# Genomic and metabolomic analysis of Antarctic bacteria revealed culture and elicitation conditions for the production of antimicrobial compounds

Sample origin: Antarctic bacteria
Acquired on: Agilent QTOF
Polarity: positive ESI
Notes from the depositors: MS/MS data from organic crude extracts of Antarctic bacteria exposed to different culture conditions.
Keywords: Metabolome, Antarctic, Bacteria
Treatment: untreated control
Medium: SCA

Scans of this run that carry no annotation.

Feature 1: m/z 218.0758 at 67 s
218.074, 999; 91.053, 159; 81.067, 82; 165.052, 75; 84.080, 69;
174.084, 54; 199.914, 25; 205.120, 21

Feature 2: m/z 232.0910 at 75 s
232.092, 999; 158.092, 920; 206.032, 786; 164.038, 757; 152.025, 690;
213.990, 490; 148.027, 413; 62.954, 314; 175.045, 298; 119.058, 160;
187.081, 147; 217.117, 133; 179.018, 58

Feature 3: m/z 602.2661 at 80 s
602.263, 999; 440.207, 299; 154.079, 191; 140.068, 169; 487.233, 66;
441.215, 64; 442.212, 38; 372.014, 36; 567.062, 33; 110.940, 27;
440.882, 24; 485.238, 23; 388.142, 14; 441.812, 13; 589.216, 12

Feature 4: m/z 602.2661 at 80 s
440.211, 999; 602.264, 636; 140.068, 314; 441.215, 143; 154.082, 107;
408.145, 82; 539.291, 81; 440.156, 68; 167.196, 65; 343.153, 52;
559.289, 48; 486.168, 42; 559.207, 35; 453.149, 27; 354.134, 26;
259.148, 21; 412.143, 21; 442.233, 11

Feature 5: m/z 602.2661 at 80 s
440.210, 999; 140.065, 787; 343.153, 461; 441.216, 338; 253.078, 170;
192.067, 160; 174.061, 133; 205.104, 122; 108.041, 120; 487.238, 117;
442.232, 110; 162.085, 104; 196.097, 101; 296.116, 96; 154.082, 94;
138.057, 92; 320.136, 78; 535.074, 77

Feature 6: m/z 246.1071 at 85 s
246.106, 999; 93.068, 523; 175.111, 491; 133.099, 440; 137.020, 439;
145.097, 366; 190.118, 209; 217.101, 187; 232.070, 179; 121.099, 150;
234.969, 97; 85.025, 79; 147.120, 48; 201.162, 35

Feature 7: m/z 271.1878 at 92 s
271.187, 999; 109.098, 56; 91.053, 39; 257.131, 33; 89.060, 30

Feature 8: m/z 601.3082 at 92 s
601.308, 999; 509.242, 24; 521.305, 18; 535.246, 13; 450.214, 11;
421.263, 10; 448.216, 10; 539.249, 7; 542.313, 7; 599.322, 6

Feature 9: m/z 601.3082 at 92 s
601.306, 999; 542.271, 60; 509.240, 60; 203.046, 48; 509.262, 36;
543.266, 36; 421.234, 36; 351.128, 23; 510.242, 23; 463.218, 20;
378.236, 17; 541.242, 17; 414.690, 17; 422.236, 16; 544.291, 13;
477.220, 12; 149.021, 12; 355.352, 12

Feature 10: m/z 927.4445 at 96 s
927.446, 999; 765.398, 28; 765.437, 17; 199.860, 16; 768.377, 10;
272.092, 10; 542.290, 10; 767.688, 8

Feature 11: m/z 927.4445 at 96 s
927.443, 999; 765.383, 84; 131.123, 59; 140.066, 56; 200.839, 43;
807.402, 42; 814.451, 24; 562.206, 24; 542.261, 22; 734.153, 20;
835.408, 19; 266.159, 18; 857.393, 17; 424.206, 16; 766.380, 16;
673.319, 15; 422.236, 14; 767.409, 14

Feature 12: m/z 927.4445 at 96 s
765.395, 999; 766.390, 653; 927.439, 619; 542.264, 183; 674.333, 137;
767.395, 126; 543.264, 108; 768.417, 82; 673.318, 81; 451.203, 80;
747.377, 74; 542.300, 72; 450.214, 64; 673.356, 61; 303.070, 56;
492.222, 55; 346.125, 53; 542.208, 52
